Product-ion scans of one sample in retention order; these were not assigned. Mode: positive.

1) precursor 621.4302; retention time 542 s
m/z = 111.045 111.083 117.088 119.080 120.082 133.099 166.134 173.152 175.135 185.137 201.157 202.109 214.151 257.212 272.197 321.210 397.382 443.848 496.300 602.334 606.529 607.549 613.088 618.295 619.294 619.451 619.516 621.431
int = 146 97 78 78 87 71 74 71 84 91 84 78 74 78 78 78 120 78 129 123 81 126 94 670 252 227 87 1000

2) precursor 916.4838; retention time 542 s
m/z = 105.032 111.042 123.043 175.986 177.089 178.096 201.113 247.931 250.909 255.157 299.929 321.928 339.935 377.196 378.199 543.974 545.233 545.958 577.299 599.282 677.976 723.361 790.002 799.376 899.444 913.461 913.625 914.485
int = 438 125 94 87 1000 142 92 94 87 92 87 176 89 293 181 140 308 115 227 214 173 130 252 107 92 163 109 232

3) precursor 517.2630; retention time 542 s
m/z = 105.032 106.036 107.036 123.042 129.056 165.067 173.094 175.012 177.090 177.123 178.094 195.135 208.131 219.070 219.202 274.185 323.297 365.146 377.193 378.194 379.201 477.308 478.309 483.368 499.227 501.438 514.269 515.358
int = 288 40 17 78 19 17 17 18 1000 18 133 23 21 24 16 17 43 20 185 90 17 55 23 17 26 22 56 29

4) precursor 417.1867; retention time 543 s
m/z = 103.055 105.034 111.043 121.021 149.021 151.024 171.143 179.106 201.108 255.183 281.126 293.179 326.110 401.215 402.218 414.430 415.275 417.187
int = 26 63 29 23 128 23 19 27 24 22 26 27 27 362 99 29 22 1000

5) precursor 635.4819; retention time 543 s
m/z = 105.038 115.106 116.077 173.154 174.154 189.111 191.112 191.183 243.164 269.715 283.258 299.724 362.267 455.844 550.486 613.905 617.445 618.445 626.967 627.483 627.973 629.451 632.539 632.576 633.266 633.428 633.496 635.482
int = 100 254 100 233 100 104 100 100 100 100 363 117 104 104 125 133 179 137 150 175 225 150 117 200 171 188 129 1000

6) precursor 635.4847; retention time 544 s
m/z = 99.080 111.076 115.111 117.088 173.153 211.091 215.141 227.123 231.196 235.108 255.223 269.713 283.260 284.271 327.751 356.804 485.348 580.496 614.550 626.974 627.477 632.515 632.577 633.268 633.418 633.461 633.573 635.484
int = 85 92 120 208 169 148 88 88 120 106 130 148 380 109 99 113 116 92 106 310 197 95 141 211 109 137 134 1000

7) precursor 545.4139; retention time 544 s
m/z = 96.090 98.069 143.080 180.159 181.115 182.117 221.156 223.147 224.148 240.170 261.145 262.145 269.175 269.863 283.260 321.263 337.112 391.196 455.352 499.338 525.284 527.359 542.420 543.222 543.394 545.417
int = 65 75 68 72 62 65 75 72 52 147 137 65 68 65 62 88 62 65 65 68 65 75 49 49 42 1000

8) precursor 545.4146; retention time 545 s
m/z = 121.099 136.088 261.146 279.216 338.097 497.812 542.406 543.279 543.362 543.380 545.411
int = 103 86 78 78 74 78 91 53 86 70 1000

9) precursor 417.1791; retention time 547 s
m/z = 101.064 105.031 111.042 112.045 121.027 129.059 143.104 149.023 161.038 177.090 178.092 184.897 195.093 237.177 255.154 273.167 274.167 277.147 379.249 396.419 401.217 401.298 401.376 402.221 403.220 414.280 414.432 415.434
int = 60 69 75 66 112 75 66 149 66 109 52 60 54 54 66 69 60 54 52 83 1000 52 54 289 80 60 52 52

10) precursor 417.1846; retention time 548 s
m/z = 101.059 111.045 123.114 127.146 129.056 137.036 147.077 149.024 152.990 167.027 171.135 201.113 224.173 227.132 239.242 255.151 262.114 273.175 283.267 401.216 402.217 403.218 414.441 415.181 415.304 417.186
int = 72 79 52 37 63 39 44 61 37 44 63 70 42 39 52 42 35 76 39 498 122 70 53 50 35 1000

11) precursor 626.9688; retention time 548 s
m/z = 115.148 117.127 173.206 175.186 231.267 240.772 255.314 269.800 270.303 290.318 301.312 326.406 327.864 328.365 347.385 356.895 405.449 411.491 608.750 609.754 610.756 623.497 623.633 623.682 624.502 624.710 624.757 625.331
int = 126 113 382 136 216 166 120 159 159 146 163 219 229 146 176 140 110 130 1000 349 169 777 116 173 618 143 243 110

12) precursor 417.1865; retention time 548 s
m/z = 101.091 111.074 129.088 137.101 147.112 149.070 150.079 151.133 171.192 177.148 193.151 201.173 202.190 207.182 208.237 239.195 255.251 275.248 276.252 283.345 294.206 375.309 379.829 396.474 401.342 401.435 402.344 403.349
int = 95 58 77 58 61 227 80 67 61 126 58 98 77 67 58 58 80 64 58 89 61 61 67 74 1000 61 89 64

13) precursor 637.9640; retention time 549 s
m/z = 115.146 117.128 141.155 173.208 174.210 175.189 231.266 233.246 240.773 269.806 289.328 295.287 298.834 347.386 405.452 423.497 605.675 627.175 627.674 628.173 628.671 629.657 630.649 634.684 634.735 635.533 635.689 636.190
int = 129 152 45 168 49 49 87 63 59 52 54 75 54 57 53 70 40 275 258 107 51 63 45 45 47 40 970 1000

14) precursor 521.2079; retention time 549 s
m/z = 99.015 105.065 107.066 107.126 123.087 147.155 171.088 171.148 177.146 178.149 179.162 183.159 198.186 210.181 231.175 239.207 313.367 314.741 364.292 373.885 377.315 379.421 383.370 442.503 477.468 518.566 519.563 519.613
int = 213 830 213 340 202 245 234 213 1000 766 213 202 202 202 245 223 234 202 223 223 202 202 362 213 234 298 713 362

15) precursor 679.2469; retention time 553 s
m/z = 117.090 177.087 195.113 232.206 243.179 247.210 251.165 279.153 283.262 284.264 301.220 329.266 337.103 338.106 361.250 363.259 365.135 366.133 367.150 394.814 407.308 663.457 664.498 675.475 676.506 676.608 677.490 677.608
int = 65 94 68 65 84 68 73 63 508 152 110 68 592 178 81 86 1000 204 65 76 65 131 71 76 76 220 79 89

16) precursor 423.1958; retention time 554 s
m/z = 147.157 171.203 177.147 186.161 201.227 224.190 251.127 269.143 307.379 337.206 377.443 378.448 379.275 421.339 421.465
int = 677 548 710 774 645 645 710 677 645 419 484 581 645 1000 1000

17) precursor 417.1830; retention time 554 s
m/z = 101.087 111.078 149.071 161.177 177.148 183.161 201.173 269.162 273.248 379.465 401.100 401.343 402.345 403.355
int = 62 153 134 84 122 59 53 72 84 69 59 1000 303 100

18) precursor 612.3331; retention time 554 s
m/z = 105.068 129.095 133.139 177.147 179.149 201.173 221.196 222.253 255.235 273.257 274.257 317.271 341.368 377.310 378.315 401.341 402.344 411.492 413.375 415.346 473.426 577.488 578.482 595.497 596.503 597.513 609.717 610.711
int = 190 98 125 1000 115 583 88 92 102 298 129 92 166 451 173 322 214 176 88 92 132 220 112 831 146 88 92 149

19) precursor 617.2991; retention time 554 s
m/z = 101.089 105.065 111.078 115.146 123.120 123.153 126.134 129.095 135.163 145.148 177.145 183.155 201.174 293.262 299.826 309.386 327.353 377.308 426.518 456.457 473.463 524.088 579.655 598.753 601.513 602.518 615.650 615.727
int = 228 272 247 142 136 148 136 142 148 148 426 185 216 136 136 321 358 204 142 179 191 167 216 247 1000 204 185 179

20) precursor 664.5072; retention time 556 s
m/z = 240.848 259.310 327.964 365.362 485.684 521.567 649.955 656.414 656.909 661.035 661.880 661.926 661.997 662.857 662.980
int = 237 219 219 237 246 237 211 737 1000 219 377 263 219 342 237

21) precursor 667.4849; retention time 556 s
m/z = 167.184 199.219 211.811 221.278 298.922 365.371 504.665 629.935 656.421 656.919 657.414 658.893 659.162 659.309 659.894 664.506 664.929 665.429 665.509 665.932
int = 68 70 65 70 70 70 65 84 146 222 84 107 65 70 120 73 1000 853 65 358

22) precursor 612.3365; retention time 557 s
m/z = 105.098 111.112 112.118 123.124 129.135 177.083 177.202 178.205 193.205 201.238 273.340 274.345 329.356 365.361 377.435 378.438 401.469 402.478 403.481 409.651 473.569 474.574 577.665 577.738 578.667 595.686 596.699 609.850
int = 177 201 61 115 96 72 1000 238 70 80 302 86 83 64 492 86 457 99 107 80 67 174 278 102 112 126 64 120

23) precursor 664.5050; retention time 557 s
m/z = 116.156 327.965 365.356 625.888 651.932 656.411 656.920 657.415 658.899 659.397 660.406 661.915 661.956 662.247 662.912
int = 174 222 299 198 162 862 1000 749 347 240 335 180 401 210 365

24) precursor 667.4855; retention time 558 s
m/z = 233.294 255.314 298.926 327.966 580.040 656.416 656.915 657.414 658.453 658.893 659.399 659.895 664.840 664.929 665.166 665.435 665.761 665.934
int = 51 46 61 69 45 89 123 78 61 58 86 49 45 1000 46 816 88 465

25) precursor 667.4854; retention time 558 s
m/z = 211.806 240.843 269.887 298.930 327.971 543.729 656.405 656.909 657.422 657.924 658.884 659.388 664.931 665.430 665.750 665.803 665.870 665.936
int = 44 51 37 42 33 49 133 122 62 61 39 33 1000 809 30 28 28 580

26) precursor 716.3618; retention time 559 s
m/z = 105.098 106.101 111.114 123.121 135.130 177.201 178.207 179.206 201.240 337.318 377.434 378.435 379.445 383.442 403.498 441.488 505.562 506.569 507.552 523.577 577.667 578.668 682.988 699.780 702.977 713.825 713.987 714.827
int = 167 20 39 21 23 1000 160 24 47 20 496 168 17 22 17 21 67 27 17 47 127 100 18 48 17 191 45 53

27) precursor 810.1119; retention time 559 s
m/z = 129.129 177.205 183.216 255.320 273.341 337.316 365.368 377.432 401.471 417.461 473.575 551.386 577.663 578.655 601.701 602.697 807.548 808.091
int = 193 344 109 181 319 210 231 777 1000 122 227 113 344 151 118 130 113 126

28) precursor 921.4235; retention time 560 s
m/z = 105.098 123.120 177.202 178.205 230.065 237.108 248.091 249.076 251.070 257.129 298.930 322.131 338.158 434.220 454.235 455.216 506.570 545.578 546.300 566.317 567.317 578.666 599.661 678.405 790.489 799.894 918.051 919.068
int = 444 216 1000 254 152 161 123 137 135 129 129 228 137 181 164 132 137 406 222 307 167 140 371 544 731 193 178 164

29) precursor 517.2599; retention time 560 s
m/z = 90.968 104.021 105.099 106.104 107.117 111.113 123.121 143.161 163.177 175.123 176.815 177.202 178.207 179.206 305.327 377.435 378.433 379.449 468.741 499.540 513.617 514.598 514.762 515.595 515.707
int = 13 14 279 22 13 13 54 16 13 21 16 1000 162 29 11 222 49 26 16 28 13 25 14 17 15

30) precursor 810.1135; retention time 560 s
m/z = 133.170 177.200 178.208 183.216 201.238 211.805 273.342 365.364 377.434 378.449 401.472 402.474 419.480 447.114 473.566 499.655 601.704 602.692 673.810 722.776 742.468 796.917
int = 153 947 126 229 368 130 166 153 1000 197 274 269 130 148 153 233 215 175 161 148 130 193

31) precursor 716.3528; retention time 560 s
m/z = 105.099 106.103 111.114 123.122 129.134 177.201 178.206 179.207 201.237 261.268 376.916 377.433 378.437 379.441 442.477 503.655 505.559 523.590 577.661 578.667 646.936 647.949 699.791 700.777 701.797 713.817 713.985 714.829
int = 288 44 36 57 42 1000 138 36 27 34 27 530 167 28 25 25 68 34 154 119 46 43 61 32 25 162 25 99

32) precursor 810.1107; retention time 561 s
m/z = 105.099 177.201 201.236 255.315 273.342 377.436 378.432 379.442 401.467 402.470 417.454 473.577 499.693 577.662 595.692 601.706 673.812 721.782 777.899 801.610 802.106 808.074
int = 242 1000 916 236 506 758 197 191 730 404 258 264 202 601 191 489 191 208 264 191 219 331

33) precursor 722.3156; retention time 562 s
m/z = 105.098 106.100 111.117 123.118 153.131 177.203 178.205 186.242 191.181 207.262 255.322 259.287 269.905 277.200 298.924 311.235 345.349 366.373 399.428 474.434 545.583 599.665 604.916 615.839 706.082 719.478
int = 820 350 126 175 148 1000 202 137 131 131 213 137 164 153 137 137 202 159 208 148 175 241 126 137 159 131

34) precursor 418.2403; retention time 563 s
m/z = 101.118 105.097 111.112 129.137 149.116 150.126 157.116 177.199 183.213 201.237 207.225 251.198 278.997 281.247 337.324 381.455 400.467 401.470 402.472 403.487
int = 37 63 92 54 44 34 39 66 37 25 32 41 36 32 27 39 42 1000 178 59

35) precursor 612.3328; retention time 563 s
m/z = 97.129 101.125 105.098 111.111 123.118 129.136 175.122 177.202 178.205 189.242 201.238 215.252 273.340 274.344 377.434 378.393 378.439 395.458 401.470 402.472 473.573 474.563 505.562 577.665 595.687 596.689 599.832 609.892
int = 91 134 332 162 111 168 74 1000 239 85 134 85 898 281 551 77 122 80 261 256 267 153 139 435 310 210 77 88

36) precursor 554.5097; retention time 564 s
m/z = 94.126 95.130 105.096 119.159 133.167 139.159 151.176 177.202 178.204 185.003 211.261 215.783 225.254 265.310 385.357 418.466 460.561 505.800 516.804 517.800 518.820 534.823 535.832 536.841 537.852 538.842 551.846 552.857
int = 65 62 116 67 102 59 59 83 59 59 59 78 59 62 59 62 59 83 433 132 78 1000 320 406 91 81 67 73

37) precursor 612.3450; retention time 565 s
m/z = 101.121 105.098 111.113 131.130 177.201 178.202 201.237 211.261 273.340 274.344 377.435 378.439 380.442 396.461 401.466 402.478 473.570 474.580 475.564 505.555 513.198 538.803 577.659 578.665 595.690 596.691 609.787 610.800
int = 207 285 136 75 1000 88 197 78 766 115 580 193 81 115 630 119 461 149 78 142 81 78 505 224 471 112 85 139

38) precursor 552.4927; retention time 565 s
m/z = 94.121 95.128 97.123 105.103 111.151 119.157 153.155 161.188 171.074 177.203 211.241 217.258 225.260 244.308 311.286 327.403 504.794 516.799 517.802 518.809 523.740 531.813 532.843 534.825 535.825 536.836 537.853 549.805
int = 78 106 106 86 114 78 82 78 78 139 86 94 78 90 102 86 216 261 302 180 98 90 82 1000 510 114 86 90

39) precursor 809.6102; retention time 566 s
m/z = 177.201 201.238 273.341 365.362 377.432 378.435 401.470 473.575 577.671 601.707 721.770 795.907 801.581 802.065 807.190 807.924
int = 800 600 748 244 1000 267 689 763 363 267 237 200 207 200 363 341

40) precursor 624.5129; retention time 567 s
m/z = 113.127 141.179 165.187 167.206 176.182 177.207 204.253 211.267 223.264 281.309 284.331 322.120 336.983 337.311 355.301 359.998 423.678 495.158 503.187 525.713 588.906 589.930 608.953 621.708 621.824 622.705 622.826 622.888
int = 379 348 348 591 364 333 364 348 318 333 348 439 364 348 364 455 333 379 348 394 1000 424 394 409 666 424 500 379

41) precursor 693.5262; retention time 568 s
m/z = 91.112 177.199 265.314 298.932 341.393 473.428 511.204 522.553 685.451 685.953 688.442 690.786 690.927 690.984 691.051 691.970
int = 245 274 255 451 255 245 245 255 1000 735 265 294 882 382 304 471

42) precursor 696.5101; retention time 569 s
m/z = 115.142 177.202 209.208 272.866 327.972 337.323 377.430 577.656 661.923 685.450 685.944 686.446 686.961 693.971 694.064 694.470 694.971
int = 73 324 76 68 76 114 152 78 89 86 104 78 76 790 76 1000 375

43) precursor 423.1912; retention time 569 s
m/z = 191.206 223.259 251.206 281.231 337.309 338.315 365.364 420.667 421.453 421.663
int = 709 838 548 613 935 645 484 613 1000 709

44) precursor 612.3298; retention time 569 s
m/z = 91.115 105.099 106.108 111.115 123.123 129.133 177.202 178.206 201.240 246.283 251.195 255.319 273.343 321.966 377.432 378.439 395.452 401.470 402.477 437.675 473.574 474.573 505.557 519.652 577.663 578.670 595.693 596.686
int = 64 277 66 144 160 170 1000 261 170 64 64 112 476 80 614 141 85 502 176 61 298 69 101 61 149 77 231 104

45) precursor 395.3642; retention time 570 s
m/z = 91.114 105.099 105.135 111.107 113.150 116.138 118.139 123.124 128.144 130.171 131.169 133.170 145.193 171.220 177.202 178.203 181.179 195.242 201.233 251.206 273.339 313.357 393.485
int = 192 567 212 250 192 250 260 221 250 260 356 163 394 221 1000 183 183 346 163 144 192 289 183

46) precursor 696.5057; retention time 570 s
m/z = 177.203 211.805 377.431 577.663 661.463 680.973 685.459 685.953 686.468 693.464 693.843 693.896 693.970 694.128 694.473 694.975
int = 152 45 54 66 45 44 131 80 99 105 54 57 1000 50 822 364

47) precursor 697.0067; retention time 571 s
m/z = 177.203 240.853 269.891 359.434 377.436 473.443 485.655 503.682 601.799 685.455 685.951 686.955 687.920 693.971 694.310 694.474 694.973 695.313 695.466
int = 240 59 67 61 81 80 72 67 70 134 145 77 88 831 70 1000 671 58 283

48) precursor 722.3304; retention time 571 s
m/z = 105.100 111.114 123.119 124.125 150.192 177.201 178.210 183.221 209.243 337.320 345.345 379.440 381.378 399.427 400.427 414.651 474.663 545.568 599.672 610.314 719.038 719.988 720.078
int = 578 245 365 157 157 1000 214 151 163 233 302 220 151 296 189 176 170 195 176 163 195 189 176

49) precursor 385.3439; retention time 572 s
m/z = 94.099 97.123 105.137 109.132 121.137 123.160 155.205 163.174 177.197 179.118 217.050
int = 385 827 500 1000 365 481 442 269 365 365 385

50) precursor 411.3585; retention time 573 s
m/z = 101.122 105.099 106.105 112.114 119.159 123.118 147.157 177.202 178.206 179.205 195.227 201.236 215.158 244.100 251.204 252.203 263.909 273.204 276.346 377.434 392.460 395.464
int = 65 294 100 50 45 62 50 1000 220 45 36 98 53 55 69 31 57 72 60 206 57 53

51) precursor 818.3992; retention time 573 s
m/z = 105.099 111.113 123.122 129.133 165.192 177.200 178.205 201.240 241.262 273.342 345.341 365.365 366.370 399.429 423.467 441.486 442.497 495.572 496.581 545.574 577.661 599.659 617.682 695.798 696.798 815.157 815.612 816.247
int = 339 406 248 200 170 1000 624 382 158 218 170 836 164 188 236 503 164 303 170 382 200 364 315 188 230 212 212 188

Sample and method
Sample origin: Homo sapiens
Instrument: maXis
Material: skin swab
Dataset: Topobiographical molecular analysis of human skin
